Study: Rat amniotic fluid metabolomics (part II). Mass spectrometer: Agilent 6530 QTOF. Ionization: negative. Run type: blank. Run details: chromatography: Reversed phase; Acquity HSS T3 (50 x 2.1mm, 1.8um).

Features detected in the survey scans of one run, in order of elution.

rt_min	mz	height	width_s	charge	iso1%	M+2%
19.54	995.659	1.6e3	4	1	71	50
19.57	335.223	6.1e3	8	1	23	9
19.57	371.195	1.7e3	10	-	-	-
19.59	311.222	5.9e3	5	1	23	-
19.60	627.375	3.3e3	5	1	38	11
19.60	459.271	1.8e3	5	1	35	-
19.64	351.218	2.1e3	9	1	36	24
19.65	243.196	2.9e3	5	1	19	-
19.65	513.295	2.2e3	5	1	45	-
19.66	523.327	3.7e3	4	1	34	-
19.67	224.062	8.6e3	438	-	-	-
19.68	411.202	6.0e3	5	1	25	-
19.70	528.264	8.8e3	58	1	35	-
19.70	288.619	1.7e3	43	2	45	-
19.71	498.930	9.4e3	26	1	11	7
19.71	433.280	3.6e3	5	1	24	-
19.72	495.297	9.3e3	5	1	37	-
19.72	307.153	1.7e3	4	-	-	-
19.74	280.622	2.2e3	79	-	-	-
19.74	453.285	2.2e3	5	1	38	-
19.74	232.915	1.9e3	59	-	-	-
19.76	613.231	7.6e3	4	1	54	-
19.76	615.243	3.3e3	5	1	35	-
19.76	248.962	2.0e3	103	-	-	-
19.76	425.203	1.8e3	18	-	-	-
19.79	484.268	5.1e3	5	1	28	-
19.79	656.344	2.0e3	5	1	46	-
19.84	433.259	3.5e3	4	1	30	-
19.84	295.191	1.7e3	9	-	-	-
19.84	345.167	2.0e3	5	-	-	-
19.84	624.335	1.5e3	4	-	-	-
19.84	407.140	1.4e3	4	-	-	-
19.86	335.223	5.8e3	4	1	26	-
19.86	318.933	3.0e3	5	-	-	-
19.86	300.067	2.5e3	6	-	-	-
19.86	570.302	1.8e3	5	-	-	-
19.87	314.938	8.7e3	5	1	18	92
19.87	171.138	2.7e3	4	-	-	-
19.87	134.893	2.6e3	6	-	-	-
19.87	290.038	1.8e3	5	-	-	-
19.88	301.095	3.3e3	5	-	-	-
19.88	271.064	2.1e3	7	-	-	-
19.88	239.128	2.0e3	4	-	-	-
19.88	614.233	1.4e3	6	-	-	-
19.89	528.346	6.9e3	5	-	-	-
19.89	651.484	4.3e3	4	1	39	12
19.89	611.289	3.1e3	6	1	48	-
19.89	369.087	1.8e3	5	-	-	-
19.89	542.333	1.7e3	6	-	-	-
19.89	604.204	2.4e3	6	1	43	82
19.89	627.374	2.1e3	5	-	-	-
19.90	293.175	1.5e3	7	-	-	-
19.91	495.295	2.0e3	7	1	38	-
19.92	641.354	3.0e3	6	1	41	-
19.92	815.246	1.8e3	4	1	44	57
19.92	280.620	1.7e3	5	-	-	-
19.92	288.916	1.4e3	6	-	-	-
19.94	334.902	8.8e3	5	1	13	47
19.94	332.905	6.9e3	5	1	14	-
19.94	290.912	1.9e3	7	-	-	-
19.94	492.281	1.5e3	5	-	-	-
19.94	491.292	1.5e3	4	-	-	-
19.99	335.223	8.6e3	4	1	25	6
19.99	528.179	4.4e3	5	1	41	-
20.01	283.191	1.6e3	8	-	-	-
20.07	375.190	2.2e3	10	1	29	-
20.07	435.274	1.5e3	7	1	42	-
20.08	249.186	3.7e3	5	1	19	-
20.08	219.847	1.5e3	58	-	-	-
20.08	339.184	1.5e3	4	-	-	-
20.09	343.157	1.9e3	5	-	-	-
20.09	247.169	1.9e3	4	-	-	-
20.09	345.133	8.2e3	5	1	18	-
20.09	627.374	3.3e3	5	1	45	-
20.09	407.102	2.7e3	3	1	21	-
20.09	413.120	1.4e3	5	-	-	-
20.10	335.104	2.6e3	4	-	-	-
20.10	275.165	1.7e3	5	-	-	-
20.10	254.623	1.4e3	17	-	-	-
20.11	556.322	2.6e3	5	1	33	-
20.11	132.940	1.4e3	19	-	-	-
20.12	311.222	3.1e3	5	-	-	-
20.13	205.840	1.7e3	22	-	-	-
20.15	466.259	1.9e3	6	-	-	-
20.15	601.323	7.6e3	4	1	32	-
20.15	566.278	2.6e3	13	-	-	-
20.16	604.326	3.1e3	5	1	47	16
20.20	437.291	3.5e3	5	-	-	-
20.20	430.295	2.9e3	5	1	30	-
20.20	391.286	5.7e3	5	1	30	-
20.20	591.177	4.4e3	6	1	34	11
20.20	597.196	2.8e3	5	-	-	-
20.20	607.149	2.1e3	6	-	-	-
20.21	659.165	1.7e3	6	1	38	-
20.22	283.256	1.8e3	5	-	-	-
20.22	508.425	1.6e3	5	-	-	-
20.23	283.192	9.3e3	5	1	16	-
20.25	627.374	9.4e3	10	1	40	11
20.25	195.139	7.5e3	4	1	16	-
20.25	295.190	3.9e3	11	1	19	-
